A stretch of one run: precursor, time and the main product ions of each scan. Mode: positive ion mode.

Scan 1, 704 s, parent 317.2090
mass/charge	Relative
62.929	804
80.058	856
212.790	999

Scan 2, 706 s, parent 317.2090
mass/charge	Relative
57.070	865
72.040	878
77.974	864
91.928	819
135.035	970
175.802	786
213.106	862
231.816	924
261.221	999

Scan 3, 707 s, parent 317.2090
mass/charge	Relative
80.948	999
90.977	707
274.111	699
309.135	663

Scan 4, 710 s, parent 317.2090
mass/charge	Relative
80.948	999
107.978	676
112.867	576

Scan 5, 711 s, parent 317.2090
mass/charge	Relative
75.087	442
80.948	999
163.094	448
297.194	515

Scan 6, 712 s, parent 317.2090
mass/charge	Relative
79.072	951
178.962	999

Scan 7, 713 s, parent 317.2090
mass/charge	Relative
224.895	999
262.879	879

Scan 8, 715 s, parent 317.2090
mass/charge	Relative
59.971	574
80.948	999
175.005	754
206.959	743

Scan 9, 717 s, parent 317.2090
mass/charge	Relative
208.825	999

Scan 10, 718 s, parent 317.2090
mass/charge	Relative
117.845	855
230.108	999
286.072	969

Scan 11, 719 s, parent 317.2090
mass/charge	Relative
80.948	999
155.070	506
308.902	456

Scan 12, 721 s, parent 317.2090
mass/charge	Relative
80.948	999
94.017	251
259.115	244

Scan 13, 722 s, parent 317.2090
mass/charge	Relative
80.948	999
127.983	195
137.975	195
307.063	213

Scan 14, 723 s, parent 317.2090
mass/charge	Relative
64.022	470
65.943	459
75.079	438
80.948	999
208.105	469
253.308	530
259.115	873
259.327	519

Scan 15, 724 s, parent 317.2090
mass/charge	Relative
58.977	223
80.948	999
90.977	338

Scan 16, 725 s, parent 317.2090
mass/charge	Relative
52.940	74
53.902	76
59.092	79
80.948	288
90.977	999
116.107	81
146.051	89
218.041	82
221.920	346
249.915	697

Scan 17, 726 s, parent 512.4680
mass/charge	Relative
69.025	47
90.977	999
114.919	46
129.096	52
158.964	109
184.074	73
226.951	272
308.890	227
371.190	55

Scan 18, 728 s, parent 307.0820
mass/charge	Relative
57.935	463
59.931	218
84.960	71
90.977	188
133.860	174
139.988	74
169.881	468
185.876	71
186.885	199
199.891	80
202.879	84
204.895	195
209.900	71
230.874	304
242.874	978
253.890	65
255.880	160
260.884	999
265.890	351
278.896	81
283.874	85
283.900	389

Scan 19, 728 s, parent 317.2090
mass/charge	Relative
56.965	129
57.936	115
59.931	120
84.960	999
116.972	68
134.906	71
148.884	100
178.895	446
196.906	455
208.906	102
211.871	141
214.917	113
219.922	99
224.901	73
226.916	170
234.886	138
245.891	70
246.888	76
252.896	611
270.907	362
275.912	311
293.921	145

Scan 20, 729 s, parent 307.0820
mass/charge	Relative
57.935	999
59.931	105
70.068	248
84.960	659
113.870	102
116.972	87
133.860	106
169.881	288
182.888	233
186.884	93
197.876	108
199.891	409
204.895	98
230.874	207
237.869	86
242.873	649
255.880	864
260.883	714
265.888	240
278.896	405
283.874	574
283.901	184

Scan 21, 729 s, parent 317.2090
mass/charge	Relative
56.965	125
84.960	999
86.097	88
88.953	59
102.971	100
148.885	54
166.896	53
174.900	63
178.895	263
196.906	347
208.906	53
211.871	54
214.917	88
219.922	101
224.901	58
226.917	114
234.886	85
248.900	89
252.896	464
270.906	206
275.912	184
293.921	84

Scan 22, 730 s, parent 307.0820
mass/charge	Relative
57.935	797
59.931	68
70.068	225
81.070	69
84.960	699
113.870	116
121.966	60
169.881	58
182.889	205
192.912	77
197.876	72
199.890	494
217.902	107
225.870	115
227.100	58
237.871	191
242.872	239
255.880	999
260.881	377
265.889	72
278.896	393
283.875	620

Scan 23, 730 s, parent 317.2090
mass/charge	Relative
56.965	162
84.960	999
86.097	83
88.953	140
102.971	46
113.964	40
174.900	160
178.895	232
192.911	127
196.905	223
208.883	84
220.906	108
230.890	86
234.885	90
248.901	242
252.895	272
266.910	79
270.909	149
271.917	84
275.886	42
275.912	112
293.897	127

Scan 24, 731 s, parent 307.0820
mass/charge	Relative
57.935	780
70.067	223
72.938	87
81.070	61
84.960	706
88.953	174
113.870	186
113.963	69
174.900	65
182.888	334
192.910	89
197.875	82
199.891	402
217.901	79
220.906	231
225.870	77
237.869	108
242.868	91
255.880	999
260.879	242
278.896	555
283.873	695

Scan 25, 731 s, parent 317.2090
mass/charge	Relative
56.966	133
72.938	128
84.960	999
88.953	134
113.964	149
174.900	232
178.893	197
192.910	192
196.858	310
196.905	201
208.883	175
220.905	123
242.864	219
248.900	491
252.848	383
252.893	281
253.846	160
266.911	185
270.860	401
271.858	148
275.888	134
293.898	255

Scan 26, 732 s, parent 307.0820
mass/charge	Relative
57.936	769
70.068	183
72.938	230
84.960	999
88.953	226
111.969	209
113.870	104
113.964	495
139.963	193
140.962	118
141.959	199
174.901	91
182.889	96
199.891	332
202.895	205
220.906	308
242.867	106
243.921	123
255.880	700
260.878	290
278.897	410
283.873	583

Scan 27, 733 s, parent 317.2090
mass/charge	Relative
72.938	298
84.960	999
113.964	278
117.946	190
141.959	194
174.900	340
192.911	216
196.859	699
197.857	236
208.883	202
220.905	206
224.853	240
242.865	453
248.900	555
252.848	947
253.847	270
270.860	759
271.857	307
271.917	228
275.863	289
276.864	175
293.898	181

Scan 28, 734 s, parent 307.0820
mass/charge	Relative
57.935	673
70.066	100
70.070	76
72.938	167
84.960	999
88.953	145
111.968	262
113.964	419
139.963	255
141.959	351
157.974	105
159.968	201
174.899	104
182.889	178
199.891	343
220.906	218
237.871	74
255.881	721
260.877	215
278.897	343
283.844	91
283.871	499

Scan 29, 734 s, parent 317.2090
mass/charge	Relative
72.938	195
84.960	799
88.953	145
111.969	131
113.964	290
174.900	423
192.910	189
195.895	138
196.858	655
197.857	148
208.883	241
220.905	138
224.853	354
242.864	421
248.900	647
252.848	999
253.847	359
270.859	865
271.858	313
275.864	356
293.874	168
293.899	167

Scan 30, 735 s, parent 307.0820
mass/charge	Relative
57.935	884
70.066	86
70.069	75
72.938	212
84.960	841
88.953	174
111.969	243
113.870	194
113.964	330
141.958	263
182.888	243
182.985	95
197.876	168
199.891	341
217.902	160
220.906	87
237.870	86
255.881	999
260.879	88
265.861	74
278.897	386
283.873	690

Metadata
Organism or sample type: Papio
MS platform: Q Exactive
Preparation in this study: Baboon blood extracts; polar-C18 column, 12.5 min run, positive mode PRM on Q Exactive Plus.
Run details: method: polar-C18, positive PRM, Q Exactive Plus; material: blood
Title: Massive UTEP BB Pos PRM 04192019
